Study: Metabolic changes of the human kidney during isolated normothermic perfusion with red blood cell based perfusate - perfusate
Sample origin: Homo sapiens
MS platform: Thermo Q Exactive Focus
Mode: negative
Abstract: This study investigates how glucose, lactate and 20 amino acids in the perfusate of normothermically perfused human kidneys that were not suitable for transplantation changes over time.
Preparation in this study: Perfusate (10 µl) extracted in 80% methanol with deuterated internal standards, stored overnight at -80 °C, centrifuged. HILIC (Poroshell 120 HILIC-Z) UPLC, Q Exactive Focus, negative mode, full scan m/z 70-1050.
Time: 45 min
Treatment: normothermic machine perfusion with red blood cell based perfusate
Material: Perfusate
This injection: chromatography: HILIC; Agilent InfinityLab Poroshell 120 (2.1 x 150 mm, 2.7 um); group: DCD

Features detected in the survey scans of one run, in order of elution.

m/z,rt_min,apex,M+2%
288.082,19.69,9.9e4,-
615.174,19.69,7.3e4,-
348.934,19.69,4.4e4,-
290.107,19.69,3.8e4,-
76.970,19.72,1.2e5,-
244.961,19.73,7.7e4,-
160.061,19.73,3.0e4,-
125.900,19.74,4.1e4,-
79.956,19.84,3.4e4,-
232.979,19.84,1.6e5,-
119.000,19.85,4.1e4,-
119.001,19.87,3.8e4,-
220.971,19.90,6.9e4,-
209.041,19.90,3.0e4,-
96.977,19.91,1.4e5,-
76.970,19.91,1.3e5,-
171.139,19.91,1.2e5,-
125.900,19.91,3.9e4,-
186.077,19.92,9.7e4,-
140.986,19.92,6.9e4,-
119.070,19.94,4.0e4,-
79.956,19.95,3.1e4,-
125.900,19.97,4.1e4,-
222.968,19.98,3.0e4,-
125.900,20.04,3.3e4,-
187.072,20.08,3.4e4,-
292.115,20.09,4.0e4,-
119.069,20.10,3.8e4,-
95.980,20.10,2.5e5,-
368.081,20.10,1.3e5,-
125.900,20.10,3.3e4,-
76.970,20.11,1.4e5,-
96.977,20.11,1.5e5,-
555.154,20.13,2.3e5,-
119.070,20.13,3.6e4,-
168.050,20.13,1.5e5,-
232.924,20.13,3.6e4,-
76.970,20.14,1.2e5,-
248.989,20.14,3.8e4,-
229.119,20.16,7.2e4,-
237.950,20.17,1.3e5,-
154.947,20.17,1.3e5,-
76.970,20.17,1.2e5,-
96.985,20.17,3.9e4,-
119.000,20.19,3.7e4,-
249.986,20.20,3.6e4,-
304.078,20.21,5.4e4,-
151.026,20.21,1.3e5,-
140.986,20.21,5.8e4,-
96.977,20.24,1.4e5,-
125.900,20.24,3.0e4,-
236.953,20.25,1.0e5,-
209.934,20.25,3.4e4,-
140.986,20.26,5.7e4,-
119.070,20.26,3.0e4,-
76.970,20.29,1.3e5,-
119.069,20.29,3.4e4,-
96.977,20.30,1.4e5,-
125.900,20.32,3.8e4,-
76.970,20.34,1.3e5,-
119.070,20.35,3.6e4,-
125.900,20.35,3.2e4,-
173.957,20.37,1.1e5,-
364.055,20.38,9.4e4,-
313.931,20.38,5.6e4,-
153.992,20.40,4.2e4,-
557.150,20.40,4.1e4,-
119.000,20.40,3.3e4,-
119.070,20.42,3.3e4,-
76.970,20.44,1.3e5,-
214.022,20.45,3.8e4,-
577.135,20.46,3.4e4,-
76.970,20.48,1.4e5,-
556.155,20.51,6.3e4,-
125.900,20.51,3.1e4,-
96.977,20.52,1.6e5,-
119.069,20.53,3.4e4,-
125.900,20.54,3.9e4,-
76.970,20.56,1.3e5,-
157.976,20.58,5.4e4,-
79.956,20.58,3.0e4,-
210.931,20.62,1.2e5,-
119.000,20.64,3.2e4,-
76.970,20.65,1.4e5,-
144.975,20.68,7.0e4,-
125.900,20.73,3.1e4,-
96.977,20.76,1.5e5,-
96.977,20.83,1.5e5,-
76.970,20.85,1.5e5,-
96.977,20.92,1.4e5,-
96.977,20.95,1.4e5,-
96.977,20.98,1.4e5,-
237.871,20.99,3.5e4,-
162.893,21.01,3.7e4,-
125.900,21.01,3.0e4,-
96.977,21.06,1.5e5,-
76.970,21.07,1.4e5,-
125.900,21.09,3.2e4,-
240.871,21.17,5.0e4,-
137.035,21.21,3.4e4,-
